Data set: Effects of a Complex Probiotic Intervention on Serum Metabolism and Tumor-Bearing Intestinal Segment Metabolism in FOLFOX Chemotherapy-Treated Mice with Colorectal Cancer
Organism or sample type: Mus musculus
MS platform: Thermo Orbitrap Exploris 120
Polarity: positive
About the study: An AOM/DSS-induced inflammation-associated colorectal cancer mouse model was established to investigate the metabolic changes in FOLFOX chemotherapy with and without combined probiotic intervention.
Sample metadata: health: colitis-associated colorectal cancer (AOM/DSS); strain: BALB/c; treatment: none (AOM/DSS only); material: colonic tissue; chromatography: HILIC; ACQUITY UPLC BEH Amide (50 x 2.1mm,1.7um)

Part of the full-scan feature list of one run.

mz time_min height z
172.071 3.87 1.3e5 -
213.146 3.87 1.0e5 -
329.007 3.87 1.0e5 -
146.165 3.89 1.7e6 1
157.083 3.89 9.0e5 -
91.050 3.89 7.5e5 -
129.102 3.89 4.8e5 -
192.098 3.89 4.3e5 -
272.172 3.89 2.9e5 -
104.992 3.89 2.3e5 -
296.087 3.89 2.1e5 -
130.086 3.89 1.7e5 -
139.050 3.89 1.4e5 -
92.071 3.89 1.2e5 -
222.014 3.90 1.9e6 -
243.996 3.90 1.6e6 -
89.107 3.90 1.4e6 1
259.970 3.90 6.2e5 -
213.027 3.90 5.7e5 -
106.086 3.90 2.4e5 -
120.081 3.90 2.0e5 -
142.948 3.90 1.3e5 -
137.107 3.90 1.3e5 -
181.028 3.91 5.7e5 -
107.967 3.91 4.3e5 -
124.024 3.91 2.8e5 -
128.953 3.91 2.8e5 -
316.150 3.91 2.2e5 -
144.927 3.91 2.0e5 -
166.051 3.91 1.3e5 -
302.146 3.91 1.3e5 -
123.941 3.91 1.2e5 -
180.978 3.91 1.2e5 -
279.056 3.91 1.2e5 -
112.062 3.91 1.1e5 -
164.930 3.91 1.1e5 -
276.119 3.92 1.1e6 -
217.082 3.92 5.9e5 -
218.077 3.92 3.1e5 -
298.101 3.92 2.2e5 -
247.004 3.92 2.0e5 -
78.956 3.92 1.5e5 -
262.980 3.92 1.3e5 -
134.966 3.92 1.2e5 -
160.901 3.92 1.1e5 -
304.017 3.93 1.5e6 -
122.081 3.93 1.0e6 -
285.119 3.93 9.5e5 -
241.129 3.93 8.5e5 -
298.009 3.93 7.2e5 -
319.991 3.93 5.9e5 -
242.042 3.93 3.9e5 -
290.207 3.93 2.5e5 -
342.166 3.93 2.4e5 -
205.118 3.93 2.2e5 -
347.204 3.93 2.1e5 -
173.021 3.93 2.0e5 -
110.071 3.93 1.7e5 -
100.112 3.93 1.5e5 -
386.008 3.93 1.3e5 -
381.213 3.93 1.2e5 -
266.123 3.93 1.1e5 -
317.182 3.95 8.2e5 -
231.109 3.95 8.1e5 -
355.092 3.95 7.7e5 -
177.033 3.95 6.1e5 -
345.084 3.95 5.0e5 -
106.050 3.95 4.7e5 -
228.027 3.95 4.3e5 -
262.103 3.95 3.8e5 -
210.133 3.95 3.2e5 -
250.009 3.95 3.0e5 -
140.118 3.95 2.9e5 -
300.156 3.95 2.8e5 -
228.196 3.95 2.7e5 -
310.176 3.95 2.7e5 -
74.060 3.95 2.6e5 -
286.140 3.95 2.6e5 -
88.076 3.95 2.5e5 -
151.116 3.95 2.2e5 -
271.104 3.95 2.1e5 -
229.118 3.95 2.1e5 -
323.102 3.95 2.0e5 -
99.055 3.95 1.4e5 -
341.182 3.95 1.3e5 -
244.191 3.95 1.2e5 -
212.164 3.95 1.2e5 -
367.198 3.95 1.1e5 -
142.938 3.96 1.4e6 -
306.075 3.96 1.4e6 1
235.092 3.96 1.4e6 -
204.098 3.96 1.3e6 -
231.097 3.96 1.2e6 -
247.094 3.96 1.0e6 -
136.061 3.96 8.2e5 -
336.087 3.96 8.0e5 -
205.082 3.96 6.5e5 -
401.984 3.96 5.0e5 -
164.920 3.96 4.5e5 -
303.130 3.96 3.4e5 -
309.013 3.96 3.2e5 -
369.035 3.96 3.2e5 -
351.097 3.96 3.0e5 -
274.103 3.96 3.0e5 -
322.071 3.96 2.9e5 -
560.079 3.96 2.4e5 -
288.065 3.96 2.2e5 -
243.207 3.96 1.1e5 -
230.995 3.99 1.5e6 -
822.991 3.99 1.4e6 1
575.977 3.99 5.9e5 1
1052.979 3.99 5.8e5 1
460.983 3.99 4.9e5 -
765.494 3.99 3.4e5 1
250.017 3.99 3.4e5 -
365.010 3.99 3.3e5 -
880.488 3.99 3.3e5 1
650.500 3.99 3.1e5 1
345.989 3.99 3.0e5 -
995.482 3.99 2.9e5 1
1110.476 3.99 2.4e5 1
690.971 3.99 2.1e5 -
1167.973 3.99 1.7e5 1
941.979 3.99 1.5e5 -
535.506 3.99 1.3e5 1
232.991 3.99 1.2e5 -
116.001 3.99 1.2e5 -
135.023 3.99 1.1e5 -
462.978 3.99 9.9e4 -
942.940 4.01 1.6e5 -
252.977 4.03 4.7e5 -
367.971 4.03 2.9e5 -
482.965 4.03 2.7e5 -
465.925 4.03 2.5e5 -
235.950 4.03 2.3e5 -
366.909 4.03 1.5e5 -
153.957 4.03 1.2e5 -
565.138 4.03 1.2e5 -
481.903 4.03 1.1e5 -
580.918 4.03 1.1e5 -
268.951 4.03 9.9e4 -
137.983 4.04 5.8e5 -
292.942 4.04 1.8e5 -
350.932 4.04 1.7e5 -
276.964 4.04 1.6e5 -
470.881 4.04 1.6e5 -
120.956 4.04 1.5e5 -
372.926 4.04 1.0e5 -
158.912 4.06 7.1e5 -
248.160 4.06 4.5e5 -
257.932 4.06 3.0e5 -
282.035 4.06 2.6e5 -
294.836 4.06 2.5e5 -
240.906 4.06 1.9e5 -
178.107 4.06 1.8e5 -
174.886 4.06 1.4e5 -
219.097 4.06 1.2e5 -
345.084 4.06 1.2e5 -
280.858 4.06 1.1e5 -
273.906 4.06 1.1e5 -
156.006 4.06 9.9e4 -
132.077 4.07 1.6e6 -
142.938 4.07 1.5e6 -
262.888 4.07 9.8e5 -
225.207 4.07 8.1e5 -
278.862 4.07 7.8e5 -
263.087 4.07 6.0e5 1
276.119 4.07 4.2e5 -
202.997 4.07 3.6e5 1
136.061 4.07 3.0e5 -
218.974 4.07 2.9e5 -
275.135 4.07 2.9e5 -
382.837 4.07 2.7e5 -
398.811 4.07 2.5e5 -
404.168 4.07 2.3e5 -
468.020 4.07 1.4e5 -
213.123 4.07 1.4e5 -
346.020 4.07 1.2e5 -
414.786 4.07 1.2e5 -
297.897 4.07 1.2e5 -
114.066 4.08 2.0e6 -
477.005 4.08 8.4e5 -
373.030 4.08 4.7e5 -
242.079 4.08 4.3e5 -
492.979 4.08 4.0e5 -
128.070 4.08 4.0e5 -
336.088 4.08 3.8e5 -
256.094 4.08 3.6e5 -
379.038 4.08 3.5e5 -
261.119 4.08 2.2e5 -
249.108 4.08 2.1e5 -
277.085 4.08 1.9e5 -
272.088 4.08 1.5e5 -
205.081 4.08 1.5e5 -
160.060 4.08 1.4e5 -
304.061 4.08 1.3e5 -
362.083 4.08 1.3e5 -
284.870 4.08 1.2e5 -
165.066 4.08 1.2e5 -
278.160 4.08 1.2e5 -
130.050 4.09 1.4e6 1
203.102 4.09 6.0e5 -
426.048 4.09 3.7e5 1
221.113 4.09 3.6e5 -
84.044 4.09 3.5e5 -
292.114 4.09 3.0e5 1
129.066 4.09 2.3e5 -
370.052 4.09 2.2e5 -
70.065 4.09 1.2e5 -
235.092 4.10 1.7e6 1
164.920 4.10 4.9e5 -
176.103 4.10 4.8e5 -
247.129 4.10 3.6e5 -
180.894 4.10 3.0e5 -
159.076 4.10 2.3e5 -
346.040 4.10 2.1e5 -
314.952 4.10 1.9e5 -
330.073 4.10 1.7e5 -
177.033 4.10 1.7e5 -
262.103 4.10 1.5e5 -
310.087 4.10 1.3e5 -
300.844 4.10 1.3e5 -
112.062 4.10 1.1e5 -
89.034 4.10 1.1e5 -
280.092 4.10 1.1e5 -
214.969 4.10 1.0e5 -
148.060 4.11 2.0e6 1
154.074 4.11 9.4e5 -
91.050 4.11 4.7e5 -
324.059 4.11 4.3e5 -
216.985 4.11 2.2e5 -
106.050 4.11 2.2e5 -
132.065 4.11 2.0e5 -
332.131 4.11 1.8e5 -
112.050 4.11 1.7e5 -
163.050 4.11 1.4e5 -
361.066 4.11 1.3e5 -
251.070 4.11 1.1e5 -
196.868 4.11 1.0e5 -
133.061 4.13 4.2e5 -
364.065 4.13 2.6e5 -
180.088 4.13 1.8e5 -
265.049 4.13 1.4e5 -
233.113 4.13 1.4e5 -
218.150 4.14 1.7e6 1
216.014 4.14 7.9e5 -
120.065 4.14 6.2e5 -
234.025 4.14 4.5e5 -
177.123 4.14 4.2e5 -
157.083 4.14 3.9e5 -
174.087 4.14 3.9e5 -
353.974 4.14 3.4e5 -
568.138 4.14 3.1e5 -
249.999 4.14 2.5e5 -
237.996 4.14 1.9e5 -
102.055 4.14 1.9e5 -
231.988 4.14 1.6e5 -
211.192 4.14 1.6e5 -
369.948 4.14 1.5e5 -
290.020 4.14 1.4e5 -
317.193 4.14 1.4e5 -
258.124 4.14 1.3e5 -
268.104 4.14 1.2e5 -
162.076 4.14 1.2e5 -
336.140 4.14 1.1e5 -
285.119 4.14 1.1e5 -
190.082 4.14 1.1e5 -
240.132 4.14 1.0e5 -
244.022 4.15 6.7e5 -
140.002 4.15 5.4e5 -
331.044 4.15 5.0e5 -
266.003 4.15 4.4e5 -
188.114 4.15 4.0e5 -
331.054 4.15 3.7e5 -
260.172 4.15 1.5e5 -
168.077 4.15 1.4e5 -
353.027 4.15 1.4e5 -
137.107 4.15 1.3e5 -
287.985 4.15 1.3e5 -
372.958 4.15 1.2e5 -
143.081 4.15 1.1e5 -
429.011 4.15 1.0e5 -
88.039 4.15 1.0e5 -
262.151 4.16 8.3e5 1
275.160 4.16 5.3e5 1
374.215 4.16 2.8e5 -
489.115 4.16 2.5e5 -
274.990 4.16 2.4e5 -
184.958 4.16 1.8e5 -
112.087 4.16 1.6e5 -
290.964 4.16 1.5e5 -
182.058 4.16 1.4e5 -
345.071 4.17 1.1e6 1
363.082 4.17 2.1e5 -
228.098 4.17 1.2e5 -
198.124 4.17 1.1e5 -
303.177 4.18 2.0e6 1
339.097 4.18 9.6e5 1
174.135 4.18 9.2e5 1
361.079 4.18 8.0e5 -
377.053 4.18 2.4e5 -
204.087 4.18 2.3e5 -
261.156 4.18 1.9e5 -
447.068 4.18 1.6e5 -
383.061 4.18 1.0e5 -
232.140 4.20 1.3e6 1
654.096 4.20 1.4e5 -
300.202 4.20 1.1e5 -
343.234 4.20 1.0e5 -
349.054 4.21 8.0e5 1
356.076 4.21 6.5e5 -
137.046 4.21 2.7e5 -
378.058 4.21 2.6e5 -
167.048 4.21 1.8e5 -
245.149 4.21 1.3e5 -
308.102 4.22 8.8e5 -
275.171 4.22 4.4e5 -
371.036 4.22 4.1e5 1
259.093 4.22 3.9e5 -
407.229 4.22 2.0e5 -
387.011 4.22 1.2e5 -
128.953 4.22 1.1e5 -
247.004 4.22 1.1e5 -
165.051 4.23 1.2e6 -
284.053 4.23 4.5e5 -
324.046 4.23 3.3e5 -
146.165 4.23 3.2e5 -
107.967 4.23 2.0e5 -
343.209 4.23 2.0e5 -
134.966 4.23 2.0e5 -
302.064 4.23 1.8e5 -
375.199 4.23 1.4e5 -
78.956 4.23 1.4e5 -
144.927 4.23 1.2e5 -
235.071 4.23 1.2e5 -
213.098 4.23 1.0e5 -
188.176 4.25 1.7e6 1
140.093 4.25 1.4e5 -
104.992 4.25 1.1e5 -
289.162 4.26 4.9e5 1
263.087 4.26 3.8e5 -
653.112 4.26 2.7e5 -
245.077 4.26 2.4e5 -
305.001 4.27 7.6e5 1
170.092 4.27 4.4e5 -
320.975 4.27 4.2e5 -
278.063 4.27 2.3e5 -
402.968 4.27 1.6e5 -
299.085 4.27 1.5e5 -
360.996 4.27 1.1e5 -
484.117 4.27 1.1e5 -
314.121 4.28 1.9e6 1
272.172 4.28 7.1e5 1
290.146 4.28 4.7e5 -
249.072 4.28 1.0e5 -
166.051 4.28 1.0e5 -
428.037 4.30 5.0e5 1
276.155 4.30 2.6e5 -
124.024 4.30 2.3e5 -
340.081 4.30 1.9e5 -
450.019 4.30 1.4e5 -
200.953 4.31 4.4e5 -
324.059 4.31 4.1e5 -
247.140 4.31 2.0e5 -
255.134 4.31 1.8e5 -
216.927 4.31 1.8e5 -
346.041 4.32 1.9e5 -
431.236 4.33 4.0e5 1
574.809 4.33 2.2e5 2
204.134 4.35 9.7e5 1
84.081 4.35 1.5e5 -
313.029 4.35 1.2e5 -
219.005 4.35 1.2e5 -
289.125 4.35 1.1e5 -
364.065 4.36 5.4e5 1
223.082 4.36 5.4e5 1
181.028 4.36 4.9e5 -
225.123 4.36 4.5e5 1
291.130 4.36 4.0e5 -
176.122 4.36 2.9e5 -
110.071 4.36 2.6e5 -
386.047 4.36 1.8e5 -
329.193 4.37 2.0e5 -
261.156 4.37 1.6e5 -
336.048 4.37 1.2e5 -
230.964 4.37 1.0e5 -
262.176 4.38 2.1e5 -
72.081 4.40 1.3e6 1
89.107 4.40 8.1e5 -
236.998 4.40 4.3e5 1
275.025 4.40 3.1e5 1
252.972 4.40 2.7e5 -
297.007 4.40 1.6e5 1
256.030 4.40 1.5e5 -
427.095 4.42 8.2e5 1
271.152 4.42 5.2e5 2
449.078 4.42 2.3e5 -
283.019 4.43 1.3e6 1
261.037 4.43 3.8e5 -
243.026 4.43 2.7e5 -
